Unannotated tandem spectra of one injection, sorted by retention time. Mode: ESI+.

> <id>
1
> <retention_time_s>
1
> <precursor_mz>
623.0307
      Mass          I
   270.987        8.2
   290.933        5.8
   299.108        6.9
   311.935        6.5
   329.962       12.0
   331.953       19.1
   333.947       10.1
   336.947        8.1
   351.965       20.8
   352.944        6.7
   353.953        7.6
   354.940        8.2
   355.429        7.6
   370.963        5.9
   371.966        6.4
   393.971       24.9
   413.973       18.7
   415.972       13.2
   416.961       10.5
   446.501        6.6
   455.989       15.1
   457.988        6.4
   475.996       19.6
   477.987       32.7
   478.986        9.2
   494.007        8.0
   498.000        6.4
   511.222        6.8
   518.019        6.1
   537.996        6.4
   538.074        7.3
   540.009       66.5
   540.093       10.1
   541.109        6.5
   558.019       18.2
   623.031      100.0

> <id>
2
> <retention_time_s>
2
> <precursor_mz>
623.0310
      Mass          I
   144.039        8.3
   165.009        9.2
   207.948        7.7
   212.917       10.9
   243.966        9.3
   269.935        8.6
   271.972       10.2
   287.946        7.2
   291.938       11.4
   310.015        8.2
   311.953        7.6
   331.953       12.6
   352.946       12.6
   371.780        8.8
   371.974       10.6
   373.960        8.5
   374.971        9.3
   393.968       29.2
   395.962        7.1
   411.986       14.5
   413.980       14.9
   414.958        9.6
   415.973       13.7
   455.985       17.5
   475.988       28.8
   477.000        7.5
   477.873        8.8
   477.994       26.0
   478.980        6.6
   493.991        6.6
   520.003        8.3
   540.006      100.0
   540.144        7.1
   541.009       14.2
   558.014       27.7
   623.033       90.3

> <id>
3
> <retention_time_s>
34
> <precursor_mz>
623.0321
      Mass          I
   125.992        9.2
   168.005       13.7
   191.958        8.8
   233.072        9.3
   248.980        8.8
   269.931        9.2
   288.938       10.0
   289.943        8.5
   290.930        9.6
   291.938       12.8
   305.084        8.1
   311.942       13.9
   323.289       10.3
   331.956       14.1
   336.950        7.9
   337.174        9.5
   353.960       10.9
   373.959       12.1
   384.111        8.8
   393.975       23.7
   395.965       13.8
   411.975       15.9
   413.977       28.1
   414.974       16.6
   415.973       12.5
   458.997        8.1
   475.994       20.3
   476.996       12.7
   477.991       25.9
   478.970       11.0
   539.928        7.9
   540.003      100.0
   541.002       22.3
   558.013       39.8
   586.115        8.8
   623.031       68.4

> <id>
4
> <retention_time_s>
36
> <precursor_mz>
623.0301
      Mass          I
    81.036       10.7
    99.992        8.8
   168.002        6.9
   186.959        8.1
   204.984        6.5
   226.976        7.2
   249.923        6.1
   288.940       11.8
   289.944       19.8
   291.989       10.6
   309.948        6.0
   311.949       13.2
   347.075       10.0
   349.961       11.0
   351.956       14.8
   353.963        7.2
   354.947        9.4
   373.960       11.3
   381.372        8.7
   391.973       16.3
   393.967       42.2
   411.968        8.1
   413.976       16.7
   415.974       22.3
   455.989       11.7
   457.989       18.2
   475.994       15.6
   477.987       35.3
   478.098        8.7
   486.041        9.1
   519.995        6.8
   540.005       63.0
   541.010       13.0
   558.015       22.8
   580.708        8.5
   623.033      100.0

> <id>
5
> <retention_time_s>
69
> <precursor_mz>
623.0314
      Mass          I
   105.987       12.3
   106.020        9.0
   163.074       12.3
   167.956       11.2
   168.001       11.7
   233.068       11.2
   245.935       11.2
   254.145        8.7
   269.953       11.8
   269.982       10.1
   287.945       17.3
   336.959       12.0
   351.984       10.0
   353.964       10.7
   364.218        9.0
   393.965       36.6
   413.980       10.7
   414.982       10.7
   415.977       19.6
   416.954       11.2
   421.874        9.2
   455.972       15.7
   456.002       18.2
   475.997       18.2
   476.036       16.5
   477.986       33.6
   491.183        9.6
   498.004        9.6
   520.001        8.7
   540.009      100.0
   540.095       11.8
   541.012       13.1
   542.047       10.6
   558.029       27.8
   620.034       10.3
   623.031       58.3

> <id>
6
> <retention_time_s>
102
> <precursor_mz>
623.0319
      Mass          I
    75.880        9.3
    84.079        9.5
   185.952       12.0
   191.963        9.5
   204.973        9.2
   207.983       10.0
   233.065       14.8
   245.938       12.0
   256.094       10.3
   269.932       21.1
   270.927       10.3
   291.930        9.6
   329.953       10.8
   331.959       21.7
   332.932       11.5
   333.945       12.7
   382.134        9.5
   391.971       15.5
   393.968       17.1
   415.968       16.4
   419.168        9.2
   442.080        9.2
   455.990       28.5
   458.088       12.9
   475.993       12.3
   477.989       60.0
   493.031       10.6
   497.995        9.2
   511.658        9.5
   540.009       60.6
   540.066        9.9
   541.003       14.6
   558.011       44.3
   566.195        9.6
   602.026       17.1
   623.031      100.0

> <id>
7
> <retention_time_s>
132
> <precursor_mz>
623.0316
      Mass          I
   114.154       12.0
   122.989       10.0
   125.990       11.1
   163.008       11.0
   180.979       10.2
   206.967        9.1
   210.145        9.7
   232.917       11.6
   255.020        9.6
   268.925        8.8
   273.317        9.1
   274.948        9.1
   289.935        8.6
   290.924       12.3
   292.916        8.6
   329.965        8.6
   331.948       10.8
   351.959        9.6
   393.974       13.0
   394.009       10.0
   413.981       26.5
   415.974       43.2
   416.018        9.1
   427.988        9.3
   455.984       31.0
   457.006        8.9
   460.815        8.6
   476.000       27.5
   477.986       52.8
   479.016        9.1
   507.946        9.3
   540.006      100.0
   541.011       19.3
   558.014       59.0
   559.007        9.1
   623.033       83.5

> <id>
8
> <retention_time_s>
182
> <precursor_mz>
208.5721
      Mass          I
    63.014       15.5
    77.102       18.3
    97.032       20.9
    97.079       31.7
   114.069       16.6
   126.130       22.3
   134.035       15.1
   134.065       16.2
   136.047       24.5
   136.065       16.9
   142.059       15.1
   147.056       21.2
   149.066       16.9
   150.068       19.1
   154.073       15.5
   165.116       20.5
   165.139       19.1
   168.069      100.0
   171.041       19.4
   171.067       21.2
   174.054       16.6
   179.056       14.7
   179.997       14.4
   180.039       16.9
   181.084       14.0
   183.091       48.2
   193.130       28.1
   194.074       20.9
   195.050       20.1
   196.031       23.4
   196.062       17.3
   197.071       29.1
   197.176       20.1
   199.031       21.9

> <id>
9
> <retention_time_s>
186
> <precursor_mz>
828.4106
      Mass          I
   129.949        7.7
   144.130        6.4
   173.090        6.2
   209.091        7.0
   214.187        7.4
   242.150        6.8
   243.153        6.0
   259.100        6.9
   276.121       11.6
   301.149        7.8
   308.075        6.0
   312.107        6.4
   313.151        6.0
   330.116        8.1
   341.142       33.4
   341.218        8.4
   342.238        6.2
   344.226        6.1
   372.193        6.4
   373.121        7.8
   382.181        6.6
   420.002        6.4
   436.182        6.0
   442.954        6.2
   468.205        7.6
   470.189        7.6
   477.195        6.1
   488.139        6.5
   488.195      100.0
   489.204       20.0
   490.216       13.8
   587.266       20.4
   588.249        6.7
   635.283        7.0
   681.399        6.4
   828.401       13.7

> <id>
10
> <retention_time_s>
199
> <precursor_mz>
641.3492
      Mass          I
   115.093       18.2
   147.080       17.4
   148.057       16.7
   173.190       16.0
   177.011       16.5
   183.147       16.2
   186.175       17.0
   193.097       15.7
   197.168       16.5
   201.124       22.6
   213.160       24.1
   226.121       22.1
   229.119       25.8
   230.160       20.6
   245.114      100.0
   246.116       28.5
   251.159       15.7
   272.162       17.4
   286.139       24.3
   300.120       17.2
   300.158       15.5
   312.153       25.8
   318.094       15.5
   324.190       21.1
   330.112       17.7
   340.148       20.9
   340.214       15.7
   355.158       20.1
   363.186       15.5
   367.202       17.0
   378.146       17.0
   397.243       15.7
   441.227       15.5
   466.220       16.7
   472.243       25.8
   472.296       19.2

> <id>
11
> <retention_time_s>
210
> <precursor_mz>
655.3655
      Mass          I
    51.075       13.3
    85.087       13.6
   120.082       14.0
   126.094       12.2
   127.088       15.5
   129.099       12.0
   137.083       12.3
   143.120       15.3
   185.059       11.8
   187.140       23.9
   197.070       11.2
   198.132       15.9
   199.108       23.0
   215.141       43.6
   216.143       12.7
   220.033       12.2
   227.104       93.1
   241.114       11.8
   249.090       14.0
   274.099       23.4
   286.135       13.6
   287.132       11.4
   296.193       13.6
   298.179       17.8
   298.215       12.9
   326.170      100.0
   327.173       17.9
   409.207       17.2
   416.961       11.8
   417.208       12.3
   435.244       13.6
   441.232       34.2
   442.238       25.8
   449.248       11.4
   461.165       11.8
   475.169       12.9

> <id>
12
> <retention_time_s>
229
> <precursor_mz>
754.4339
      Mass          I
    86.098       21.4
   116.067       10.6
   128.055       10.3
   169.136       18.1
   170.135       11.4
   186.096       10.6
   196.022       11.4
   197.081       11.7
   197.128       33.2
   198.135       12.6
   233.845       11.4
   245.025       12.3
   245.113      100.0
   246.119       10.4
   268.133       10.6
   278.269       12.3
   296.161       19.8
   310.214       23.8
   311.213       10.6
   326.090       11.2
   327.161       11.0
   335.194       10.4
   360.196       11.4
   366.125       12.3
   368.257       11.9
   441.237       38.3
   442.239       10.6
   443.745       11.9
   482.333       20.5
   492.312       17.9
   493.328       10.4
   510.323       17.4
   511.319       16.5
   536.719       12.6
   579.139       11.0
   592.964       11.2

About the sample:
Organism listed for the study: Homo sapiens
Mass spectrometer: maXis
Preparation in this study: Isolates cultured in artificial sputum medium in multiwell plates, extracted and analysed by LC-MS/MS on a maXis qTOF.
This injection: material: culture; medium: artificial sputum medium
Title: CF Strains ASM Media
